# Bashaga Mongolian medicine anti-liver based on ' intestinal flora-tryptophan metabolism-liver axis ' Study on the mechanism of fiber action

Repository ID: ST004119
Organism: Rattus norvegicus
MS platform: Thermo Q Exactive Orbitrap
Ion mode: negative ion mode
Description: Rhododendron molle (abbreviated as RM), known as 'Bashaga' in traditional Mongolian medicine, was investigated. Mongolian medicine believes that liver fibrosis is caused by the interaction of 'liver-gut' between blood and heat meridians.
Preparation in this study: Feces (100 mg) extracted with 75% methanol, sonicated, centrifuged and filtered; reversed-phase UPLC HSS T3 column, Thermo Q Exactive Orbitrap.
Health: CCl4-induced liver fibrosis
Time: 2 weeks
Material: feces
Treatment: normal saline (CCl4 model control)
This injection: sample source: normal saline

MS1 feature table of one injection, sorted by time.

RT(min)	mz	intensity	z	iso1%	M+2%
6.45	404.8460	4.3e4	-	-	-
6.45	292.8690	4.0e4	-	-	-
6.45	280.8687	4.0e4	-	-	-
6.45	211.9207	4.0e4	-	-	-
6.45	306.8683	3.6e4	-	-	-
6.45	161.8489	3.5e4	-	-	-
6.45	191.9278	3.4e4	-	-	-
6.45	420.8410	3.3e4	-	-	-
6.45	259.8775	3.3e4	-	-	-
6.45	316.8143	3.3e4	-	-	-
6.45	608.2177	3.2e4	-	-	-
6.45	535.3634	3.2e4	-	-	-
6.45	188.9120	3.1e4	-	-	-
6.45	326.9030	3.0e4	-	-	-
6.45	340.8547	2.9e4	-	-	-
6.45	169.8866	2.7e4	-	-	-
6.49	523.2401	3.1e5	1	21	-
6.49	308.8640	2.1e5	-	-	-
6.49	106.0397	1.9e5	-	-	-
6.49	587.3227	1.1e5	-	-	-
6.49	249.1493	1.1e5	-	-	-
6.49	509.2960	9.2e4	-	-	-
6.49	581.1693	8.3e4	-	-	-
6.49	251.8457	4.7e4	-	-	-
6.49	496.2213	4.6e4	-	-	-
6.49	189.9307	3.8e4	-	-	-
6.49	591.2270	3.6e4	-	-	-
6.49	335.8621	3.5e4	-	-	-
6.49	337.2387	3.4e4	-	-	-
6.49	179.9354	3.3e4	-	-	-
6.49	299.8240	3.3e4	-	-	-
6.49	192.9320	2.5e4	-	-	-
6.53	315.2542	4.0e5	-	-	-
6.53	279.2328	2.3e5	-	-	-
6.53	473.3637	2.3e5	-	-	-
6.53	500.2784	2.2e5	1	37	-
6.53	487.3065	6.9e4	-	-	-
6.53	511.2734	6.6e4	-	-	-
6.53	343.2488	4.7e4	-	-	-
6.53	517.3169	3.8e4	-	-	-
6.53	525.2883	3.3e4	-	-	-
6.53	130.0398	2.7e4	-	-	-
6.53	205.9226	2.5e4	-	-	-
6.53	138.0185	2.5e4	-	-	-
6.53	116.0241	2.4e4	-	-	-
6.56	415.2702	1.7e5	-	-	-
6.56	723.3801	1.2e5	-	-	-
6.56	612.3303	9.7e4	-	-	-
6.56	634.2048	8.6e4	-	-	-
6.56	636.2020	7.0e4	-	-	-
6.56	209.8331	4.8e4	-	-	-
6.56	299.7301	4.3e4	-	-	-
6.56	489.3585	4.2e4	-	-	-
6.56	472.8334	3.4e4	-	-	-
6.56	168.9305	3.3e4	-	-	-
6.56	125.8978	2.9e4	-	-	-
6.56	209.9184	2.9e4	-	-	-
6.56	158.8456	2.8e4	-	-	-
6.56	478.3620	2.7e4	-	-	-
6.56	212.9872	2.5e4	-	-	-
6.56	134.0348	2.3e4	-	-	-
6.60	335.2228	3.9e5	-	-	-
6.60	433.2957	2.5e5	-	-	-
6.60	521.2941	1.8e5	-	-	-
6.60	309.2071	1.6e5	-	-	-
6.60	736.4482	5.6e4	-	-	-
6.60	182.8958	4.1e4	-	-	-
6.60	163.8459	3.9e4	-	-	-
6.60	321.8717	3.5e4	-	-	-
6.60	635.4157	3.0e4	-	-	-
6.64	485.3273	3.0e5	-	-	-
6.64	457.3322	2.8e5	-	-	-
6.64	603.2621	2.0e5	-	-	-
6.64	515.3047	1.9e5	1	35	-
6.64	618.1734	1.2e5	-	-	-
6.64	620.1707	1.1e5	-	-	-
6.64	347.2227	1.0e5	-	-	-
6.64	423.1873	2.7e4	-	-	-
6.67	135.9698	4.6e5	-	-	-
6.67	523.3097	1.8e5	1	32	-
6.67	449.3274	1.6e5	-	-	-
6.67	391.2510	1.4e5	-	-	-
6.67	132.8990	1.4e5	-	-	-
6.67	132.9222	1.2e5	-	-	-
6.67	105.9591	8.0e4	-	-	-
6.67	328.0522	4.4e4	-	-	-
6.67	122.0347	2.1e4	-	-	-
6.71	476.2627	3.6e5	1	23	-
6.71	637.1400	2.9e5	-	-	-
6.71	508.1996	2.9e5	-	-	-
6.71	537.2142	2.8e5	-	-	-
6.71	449.2437	2.5e5	1	15	-
6.71	536.2077	2.2e5	-	-	-
6.71	489.2147	2.0e5	-	-	-
6.71	559.1976	1.7e5	-	-	-
6.71	532.2133	1.4e5	-	-	-
6.71	539.2161	1.3e5	-	-	-
6.71	475.2472	9.0e4	-	-	-
6.71	521.2430	7.9e4	-	-	-
6.71	467.3014	3.7e4	-	-	-
6.71	357.2286	2.9e4	-	-	-
6.71	528.3072	2.3e4	-	-	-
6.74	534.1921	3.8e5	1	42	-
6.74	434.0530	3.7e5	-	-	-
6.74	289.1808	3.2e5	-	-	-
6.74	554.1237	3.0e5	-	-	-
6.74	643.3227	2.9e5	1	43	-
6.74	516.1498	2.8e5	-	-	-
6.74	552.1271	2.8e5	-	-	-
6.74	135.8936	2.3e5	-	-	-
6.74	518.1469	1.7e5	-	-	-
6.74	470.0296	1.4e5	-	-	-
6.74	468.0327	1.4e5	-	-	-
6.74	626.3330	1.2e5	-	-	-
6.74	616.3041	1.1e5	-	-	-
6.74	177.8439	1.0e5	-	-	-
6.74	735.4450	9.3e4	-	-	-
6.74	179.8409	6.9e4	-	-	-
6.74	407.1158	6.4e4	-	-	-
6.74	385.2230	6.2e4	-	-	-
6.74	137.8906	4.6e4	-	-	-
6.74	405.1945	4.3e4	-	-	-
6.74	375.1796	4.1e4	-	-	-
6.74	360.7145	1.8e4	-	-	-
6.78	277.1807	2.4e5	-	-	-
6.78	910.6174	1.6e5	-	-	-
6.78	377.1060	1.4e5	-	-	-
6.78	426.2500	1.3e5	-	-	-
6.78	554.3021	1.2e5	-	-	-
6.78	438.0224	8.0e4	-	-	-
6.78	453.3223	7.0e4	-	-	-
6.78	423.3116	6.6e4	-	-	-
6.78	356.0473	5.5e4	-	-	-
6.78	474.2623	5.3e4	-	-	-
6.78	407.2795	5.0e4	-	-	-
6.78	449.2910	4.6e4	-	-	-
6.78	312.2260	2.4e4	-	-	-
6.81	293.2123	1.5e5	-	-	-
6.81	225.1491	4.2e4	-	-	-
6.81	383.2427	3.4e4	-	-	-
6.85	487.3433	1.1e5	1	37	-
6.85	479.3742	6.2e4	-	-	-
6.85	147.9409	6.2e4	1	18	-
6.85	145.9298	5.3e4	-	-	-
6.85	632.1890	4.8e4	-	-	-
6.85	229.9154	4.4e4	-	-	-
6.85	188.9120	3.7e4	-	-	-
6.85	519.3325	3.0e4	-	-	-
6.85	311.1686	2.7e4	-	-	-
6.85	129.0181	2.5e4	-	-	-
6.85	205.9226	2.3e4	-	-	-
6.89	180.9181	3.5e5	-	-	-
6.89	373.2053	3.1e5	-	-	-
6.89	471.3114	2.9e5	-	-	-
6.89	309.2071	2.2e5	1	19	-
6.89	422.2677	1.0e5	-	-	-
6.89	196.9257	5.9e4	-	-	-
6.89	527.3042	5.7e4	-	-	-
6.89	431.2080	4.6e4	-	-	-
6.89	252.9161	4.3e4	-	-	-
6.89	123.0075	4.0e4	-	-	-
6.89	179.9354	2.9e4	-	-	-
6.89	211.9207	2.7e4	-	-	-
6.89	241.8860	2.5e4	-	-	-
6.89	315.8250	2.3e4	-	-	-
6.89	243.7551	2.1e4	-	-	-
6.89	207.1021	2.0e4	-	-	-
6.89	433.2959	1.9e4	-	-	-
6.92	415.2813	2.8e5	-	-	-
6.92	509.2960	1.2e5	-	-	-
6.92	353.8486	1.1e5	-	-	-
6.92	222.9130	6.2e4	-	-	-
6.92	229.1805	5.9e4	-	-	-
6.92	463.1460	4.8e4	-	-	-
6.92	182.8958	4.8e4	-	-	-
6.92	455.2472	4.6e4	-	-	-
6.92	335.8619	4.2e4	-	-	-
6.92	145.9406	4.1e4	-	-	-
6.92	182.9185	4.1e4	-	-	-
6.92	487.3061	3.5e4	-	-	-
6.92	191.9278	3.4e4	-	-	-
6.92	197.9096	3.2e4	-	-	-
6.92	553.3198	2.8e4	-	-	-
6.92	484.7894	2.7e4	-	-	-
6.92	174.9326	2.4e4	-	-	-
6.92	187.0968	2.3e4	-	-	-
6.92	269.9064	2.3e4	-	-	-
6.96	457.3342	3.9e5	1	39	-
6.96	523.3047	2.6e5	-	-	-
6.96	601.2469	1.8e5	-	-	-
6.96	521.2941	1.7e5	1	18	-
6.96	392.2630	1.6e5	1	36	-
6.96	481.2628	1.0e5	-	-	-
6.96	501.3220	7.7e4	-	-	-
6.96	525.2894	6.5e4	-	-	-
6.96	120.8975	6.2e4	-	-	-
6.96	463.3437	4.7e4	-	-	-
6.96	647.3611	3.9e4	-	-	-
6.96	583.3277	3.9e4	-	-	-
6.96	287.7983	3.3e4	-	-	-
6.96	332.1742	2.7e4	-	-	-
6.96	129.0545	2.5e4	-	-	-
6.96	344.8646	2.5e4	-	-	-
6.96	296.7363	2.4e4	-	-	-
6.96	234.8194	2.0e4	-	-	-
6.99	295.2277	2.7e5	-	-	-
6.99	297.7331	1.8e5	-	-	-
6.99	537.3253	1.7e5	1	40	-
6.99	205.8390	1.3e5	-	-	-
6.99	441.3010	1.1e5	-	-	-
6.99	489.3224	1.1e5	-	-	-
6.99	212.9872	4.0e4	-	-	-
6.99	539.3032	3.1e4	-	-	-
6.99	234.8554	3.1e4	-	-	-
6.99	478.3619	2.3e4	-	-	-
6.99	268.7787	2.1e4	-	-	-
7.03	262.8582	1.2e5	-	-	-
7.03	314.8175	1.0e5	-	-	-
7.03	362.8753	9.1e4	-	-	-
7.03	249.8486	7.9e4	-	-	-
7.03	482.2519	7.3e4	-	-	-
7.03	127.8690	6.3e4	-	-	-
7.03	251.8457	6.2e4	-	-	-
7.03	493.3539	6.2e4	-	-	-
7.03	341.8360	4.6e4	-	-	-
7.03	242.8871	4.4e4	-	-	-
7.03	280.8688	3.4e4	-	-	-
7.03	355.8493	2.5e4	-	-	-
7.03	279.8483	2.5e4	-	-	-
7.07	307.8559	4.3e5	-	-	-
7.07	460.2835	4.1e5	1	26	-
7.07	163.9278	2.5e5	-	-	-
7.07	308.8641	2.3e5	-	-	-
7.07	510.3256	1.8e5	-	-	-
7.07	144.9422	1.6e5	-	-	-
7.07	188.9323	1.4e5	-	-	-
7.07	180.8988	1.4e5	-	-	-
7.07	297.8270	1.3e5	-	-	-
7.07	482.7890	1.0e5	-	-	-
7.07	325.8541	1.0e5	-	-	-
7.07	554.7187	9.6e4	-	-	-
7.07	498.7839	9.6e4	-	-	-
7.07	342.8440	8.6e4	-	-	-
7.07	424.7835	8.5e4	-	-	-
7.07	326.8300	7.8e4	-	-	-
7.07	370.8387	7.1e4	-	-	-
7.07	408.7882	6.9e4	-	-	-
7.07	143.9378	6.8e4	-	-	-
7.07	457.2961	6.5e4	-	-	-
7.07	459.3120	5.6e4	1	37	-
7.07	476.7763	4.8e4	-	-	-
7.07	420.8410	4.4e4	-	-	-
7.07	246.8639	3.6e4	-	-	-
7.07	178.9227	3.3e4	-	-	-
7.07	122.0235	3.2e4	-	-	-
7.07	480.3412	3.0e4	-	-	-
7.07	499.7805	3.0e4	-	-	-
7.07	340.8547	2.7e4	-	-	-
7.07	496.7885	2.3e4	-	-	-
7.10	209.9484	4.1e5	-	-	-
7.10	433.3321	4.1e5	1	27	-
7.10	186.8968	3.7e5	-	-	-
7.10	193.8148	3.7e5	-	-	-
7.10	523.3120	3.5e5	1	26	-
7.10	257.8190	2.8e5	-	-	-
7.10	461.3273	2.7e5	1	29	-
7.10	255.8220	2.4e5	-	-	-
7.10	240.9017	2.0e5	-	-	-
7.10	225.9262	1.6e5	-	-	-
7.10	218.8759	1.5e5	-	-	-
7.10	213.8826	1.4e5	-	-	-
7.10	178.9150	1.2e5	-	-	-
7.10	153.8989	1.2e5	-	-	-
7.10	259.8161	8.5e4	-	-	-
7.10	652.2662	7.9e4	-	-	-
7.10	211.9459	6.0e4	-	-	-
7.10	220.8725	5.2e4	-	-	-
7.10	246.8949	4.4e4	-	-	-
7.10	341.2696	3.8e4	-	-	-
7.10	161.8837	3.8e4	-	-	-
7.10	299.2591	3.5e4	-	-	-
7.10	497.3487	2.7e4	-	-	-
7.14	271.2279	4.8e5	-	-	-
7.14	347.2229	3.7e5	-	-	-
7.14	135.8936	3.3e5	-	-	-
7.14	170.8832	2.8e5	-	-	-
7.14	176.8360	2.8e5	-	-	-
7.14	277.1444	2.5e5	-	-	-
7.14	255.2321	2.1e5	-	-	-
7.14	595.1853	2.1e5	-	-	-
7.14	226.8236	2.0e5	-	-	-
7.14	625.2468	1.5e5	1	44	-
7.14	699.3807	1.4e5	1	47	-
7.14	178.8331	1.4e5	-	-	-
7.14	132.8990	1.4e5	-	-	-
7.14	458.1833	1.3e5	-	-	-
7.14	588.2531	1.1e5	-	-	-
7.14	137.8907	1.1e5	-	-	-
7.14	200.8048	8.2e4	-	-	-
7.14	120.8975	7.7e4	-	-	-
7.14	145.8611	7.4e4	-	-	-
7.14	193.0863	6.9e4	-	-	-
7.14	185.8650	6.5e4	-	-	-
7.14	356.0471	6.2e4	-	-	-
7.14	245.9030	6.1e4	-	-	-
7.14	139.8716	5.5e4	-	-	-
7.14	449.2911	4.9e4	-	-	-
7.14	402.2685	2.8e4	-	-	-
7.14	491.3015	2.4e4	-	-	-
7.18	620.1901	2.0e5	-	-	-
7.18	698.1328	1.7e5	-	-	-
7.18	569.1932	1.5e5	-	-	-
7.18	550.2090	8.9e4	-	-	-
7.18	542.1739	8.8e4	-	-	-
7.21	573.3795	2.2e5	-	-	-
7.21	333.2049	7.7e4	-	-	-
7.21	241.1807	4.2e4	-	-	-
7.25	587.3226	2.1e5	-	-	-
7.25	725.3957	1.8e5	-	-	-
7.25	564.3325	1.5e5	-	-	-
7.25	334.8634	1.1e5	-	-	-
7.25	337.8612	6.4e4	-	-	-
7.25	187.9280	6.2e4	-	-	-
7.25	146.0237	6.1e4	-	-	-
7.25	280.8686	3.9e4	-	-	-
7.25	129.9351	3.8e4	-	-	-
7.25	279.8610	3.5e4	-	-	-
7.25	232.9313	2.5e4	-	-	-
7.28	103.9189	2.7e5	-	-	-
7.28	371.1527	1.0e5	-	-	-
7.28	407.2112	9.6e4	-	-	-
7.28	279.2328	9.1e4	-	-	-
7.28	463.3433	6.2e4	-	-	-
7.28	323.2228	6.1e4	-	-	-
7.28	493.3169	5.6e4	-	-	-
7.28	441.2684	4.9e4	-	-	-
7.28	495.2783	4.6e4	-	-	-
7.28	292.8689	3.6e4	-	-	-
7.28	129.0545	2.9e4	-	-	-
7.28	241.9103	2.9e4	-	-	-
7.28	445.3325	2.4e4	-	-	-
7.28	279.8485	2.2e4	-	-	-
7.32	324.8460	3.8e5	-	-	-
7.32	480.3097	3.0e5	-	-	-
7.32	608.3181	2.8e5	1	26	-
7.32	530.3018	2.5e5	-	-	-
7.32	297.8271	1.0e5	-	-	-
7.32	519.1351	9.6e4	-	-	-
7.32	123.9008	8.2e4	-	-	-
7.32	305.8607	7.4e4	-	-	-
7.32	590.3468	7.0e4	-	-	-
7.32	441.1927	6.3e4	-	-	-
7.32	507.3323	5.3e4	-	-	-
7.32	404.8460	5.0e4	-	-	-
7.32	535.3117	4.4e4	-	-	-
7.32	335.8621	3.9e4	-	-	-
7.32	263.8661	3.8e4	-	-	-
7.32	241.8859	3.6e4	-	-	-
7.32	179.9354	3.4e4	-	-	-
7.32	376.2044	3.0e4	-	-	-
7.32	473.1308	2.8e4	-	-	-
7.32	445.2963	2.3e4	-	-	-
7.36	537.2890	2.1e5	1	38	-
7.36	315.2541	1.3e5	-	-	-
7.36	106.0397	9.1e4	-	-	-
7.36	459.3116	5.4e4	-	-	-
7.36	476.7759	5.2e4	-	-	-
7.36	205.9227	3.2e4	-	-	-
7.36	310.8644	2.3e4	-	-	-
7.36	698.9091	2.3e4	-	-	-
7.39	471.3115	2.8e5	1	35	-
7.39	477.3587	1.1e5	-	-	-
7.39	291.1966	6.8e4	-	-	-
7.39	225.8969	5.3e4	-	-	-
7.39	425.2310	3.4e4	-	-	-
7.43	449.3272	4.1e5	1	31	-
7.43	473.3273	1.9e5	-	-	-
7.43	314.8174	8.3e4	-	-	-
7.43	580.3275	8.2e4	-	-	-
7.43	522.3350	4.0e4	-	-	-
7.43	227.8941	2.4e4	-	-	-
7.43	161.8747	1.8e4	-	-	-
7.43	295.8316	1.8e4	-	-	-
7.47	481.3535	2.2e5	-	-	-
7.47	492.7709	4.6e4	-	-	-
7.47	344.8645	3.1e4	-	-	-
7.47	438.2624	3.0e4	-	-	-
7.47	463.3791	2.9e4	-	-	-
7.47	517.3157	2.7e4	-	-	-
7.47	250.8583	2.4e4	-	-	-
7.47	296.8513	2.4e4	-	-	-
7.50	429.2970	2.2e5	1	28	-
7.50	659.5101	2.1e5	1	47	-
7.50	395.1526	1.2e5	-	-	-
7.50	323.2226	6.2e4	-	-	-
7.50	529.3010	5.7e4	-	-	-
7.50	521.2940	3.7e4	-	-	-
7.50	316.8145	2.7e4	-	-	-
7.50	499.3086	2.5e4	-	-	-
7.50	332.1740	2.5e4	-	-	-
